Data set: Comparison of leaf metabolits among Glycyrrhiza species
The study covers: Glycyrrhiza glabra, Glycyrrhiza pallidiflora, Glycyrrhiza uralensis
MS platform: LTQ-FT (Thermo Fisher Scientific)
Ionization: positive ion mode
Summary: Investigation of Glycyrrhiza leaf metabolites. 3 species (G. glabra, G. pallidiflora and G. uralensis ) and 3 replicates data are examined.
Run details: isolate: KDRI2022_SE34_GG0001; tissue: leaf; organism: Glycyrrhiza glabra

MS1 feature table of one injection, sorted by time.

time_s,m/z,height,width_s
1765,438.086,2.8e4,12
1765,817.241,2.8e4,9
1765,510.219,2.6e4,12
1765,580.196,2.5e4,9
1769,235.181,1.2e5,35
1769,810.416,1.2e5,162
1769,308.001,5.7e4,62
1769,380.032,5.3e4,8
1769,810.373,2.8e4,166
1769,567.171,2.5e4,13
1769,451.121,2.4e4,9
1772,933.252,4.7e4,10
1775,557.127,4.7e4,11
1775,535.125,2.4e4,9
1777,380.032,5.0e4,14
1778,763.207,2.6e4,12
1780,723.214,3.4e4,10
1780,271.188,2.4e4,44
1780,651.128,2.4e4,12
1782,591.205,4.9e4,13
1782,673.138,3.9e4,9
1782,521.097,2.7e4,17
1782,586.250,2.4e4,15
1784,454.171,2.5e4,16
1785,645.273,6.2e4,15
1785,623.291,2.6e4,13
1787,640.318,7.4e4,13
1789,494.260,1.2e5,10
1789,499.215,1.1e5,12
1789,380.032,4.8e4,8
1791,459.223,4.6e4,10
1793,647.253,4.5e4,9
1793,642.297,4.0e4,9
1793,492.208,3.7e4,16
1795,497.163,3.3e4,15
1795,749.191,2.5e4,15
1797,509.166,1.3e5,12
1797,688.214,4.0e4,12
1797,475.218,3.5e4,10
1797,688.234,3.4e4,12
1797,693.169,3.0e4,12
1797,355.086,2.8e4,9
1799,709.165,5.6e4,10
1799,380.032,4.8e4,8
1799,709.186,4.2e4,8
1799,744.236,3.9e4,15
1799,452.213,3.5e4,10
1799,731.180,2.9e4,10
1799,817.242,2.7e4,8
1799,469.354,2.6e4,34
1800,651.156,9.2e4,10
1800,571.143,4.6e4,8
1800,375.148,2.5e4,6
1802,567.098,3.9e4,10
1802,378.025,3.4e4,43
1803,618.171,5.3e4,9
1803,621.192,4.1e4,6
1803,549.140,4.1e4,12
1803,713.229,4.0e4,10
1803,377.042,3.8e4,29
1803,339.108,3.0e4,8
1803,374.149,2.9e4,13
1803,549.152,2.7e4,10
1805,972.336,1.4e5,10
1805,1219.370,8.6e4,9
1805,730.256,7.9e4,10
1805,374.135,7.2e4,12
1805,600.192,6.8e4,10
1805,299.592,6.7e4,9
1805,735.212,6.5e4,10
1805,1197.388,5.9e4,7
1805,299.599,5.2e4,9
1805,1214.414,5.1e4,7
1805,374.141,4.8e4,10
1805,581.187,4.5e4,9
1805,379.090,4.4e4,13
1805,379.096,3.7e4,10
1805,977.229,3.4e4,9
1805,563.176,3.1e4,9
1805,376.092,2.9e4,6
1805,299.602,2.8e4,10
1805,473.106,2.8e4,9
1805,299.596,2.7e4,9
1805,977.269,2.5e4,10
1805,972.274,2.4e4,9
1807,621.169,3.9e4,12
1807,451.124,3.1e4,7
1807,379.039,2.9e4,43
1809,1231.334,5.8e4,5
1809,378.025,3.9e4,23
1810,1209.352,8.7e4,7
1810,633.133,6.9e4,7
1810,306.074,4.8e4,14
1810,492.244,3.7e4,12
1810,465.102,3.5e4,5
1812,316.564,3.0e4,24
1812,1238.343,2.8e4,6
1813,235.181,1.3e5,57
1813,935.716,7.4e4,19
1813,380.032,6.0e4,26
1813,701.194,5.5e4,10
1813,1221.370,3.6e4,16
1813,1240.291,3.3e4,17
1813,379.039,2.9e4,8
1813,1222.280,2.5e4,14
1815,203.720,1.1e5,8
1815,306.071,4.9e4,11
1817,203.717,7.9e4,13
1818,303.050,1.1e5,16
1818,203.719,5.4e4,14
1818,611.118,4.8e4,20
1818,303.044,3.0e4,16
1818,1221.217,2.6e4,17
1820,306.083,1.4e5,13
1820,203.721,1.2e5,6
1820,465.104,1.0e5,14
1820,933.253,5.9e4,14
1820,309.998,4.2e4,14
1822,305.572,4.2e4,20
1822,1240.794,4.2e4,17
1822,316.571,3.0e4,17
1822,1241.295,2.7e4,16
1823,204.052,2.4e4,14
1825,935.214,9.0e4,17
1825,757.221,4.0e4,12
1825,630.108,3.7e4,12
1825,316.572,2.6e4,23
1826,633.116,1.1e5,24
1826,665.264,6.0e4,11
1826,774.247,5.8e4,11
1826,660.309,3.2e4,13
1826,779.202,3.1e4,12
1828,688.246,9.2e4,10
1828,693.202,7.3e4,10
1828,345.571,6.6e4,15
1828,509.166,4.4e4,10
1828,549.218,2.9e4,8
1829,665.172,1.3e5,10
1829,671.219,3.2e4,8
1831,817.197,1.3e5,10
1831,817.225,1.2e5,10
1831,839.224,1.2e5,10
1831,433.111,3.5e4,15
1831,491.164,3.1e4,10
1831,486.209,3.1e4,10
1831,469.182,3.0e4,10
1831,855.188,2.9e4,8
1831,834.268,2.7e4,10
1831,839.175,2.7e4,10
1831,839.206,2.6e4,8
1833,380.032,5.7e4,13
1833,377.042,3.5e4,18
1833,665.282,2.7e4,11
1835,629.208,1.1e5,12
1835,538.286,5.9e4,13
1835,494.260,3.1e4,23
1835,499.216,3.0e4,26
1835,543.222,2.9e4,13
1838,433.113,1.3e5,12
1838,503.192,6.2e4,14
1838,538.229,6.0e4,12
1838,641.144,5.6e4,12
1838,543.184,4.6e4,12
1838,545.200,4.1e4,12
1838,540.244,3.8e4,12
1838,641.161,3.7e4,12
1838,379.039,2.9e4,27
1840,663.154,8.6e4,12
1842,451.122,3.6e4,7
1842,492.244,3.3e4,17
1842,497.200,2.6e4,17
1844,487.199,5.5e4,8
1844,557.257,5.4e4,13
1844,552.302,5.3e4,13
1844,482.244,4.1e4,12
1844,482.254,3.5e4,10
1844,429.212,3.0e4,10
1846,447.223,4.9e4,8
1846,465.233,4.1e4,12
1846,487.209,4.1e4,12
1848,451.124,1.1e5,11
1850,665.172,1.2e5,11
1852,542.223,3.9e4,10
1854,579.171,3.7e4,10
1854,495.150,3.5e4,7
1857,566.238,1.2e5,15
1857,635.161,1.0e5,15
1857,235.181,9.0e4,13
1857,653.172,8.4e4,15
1857,675.154,8.4e4,17
1857,380.032,5.5e4,40
1857,670.198,5.4e4,13
1857,517.132,4.5e4,11
1859,774.207,9.4e4,15
1859,512.177,9.3e4,11
1859,795.167,3.4e4,11
1860,235.181,1.1e5,13
1860,779.161,5.6e4,15
1860,757.181,3.9e4,15
1860,387.123,2.7e4,13
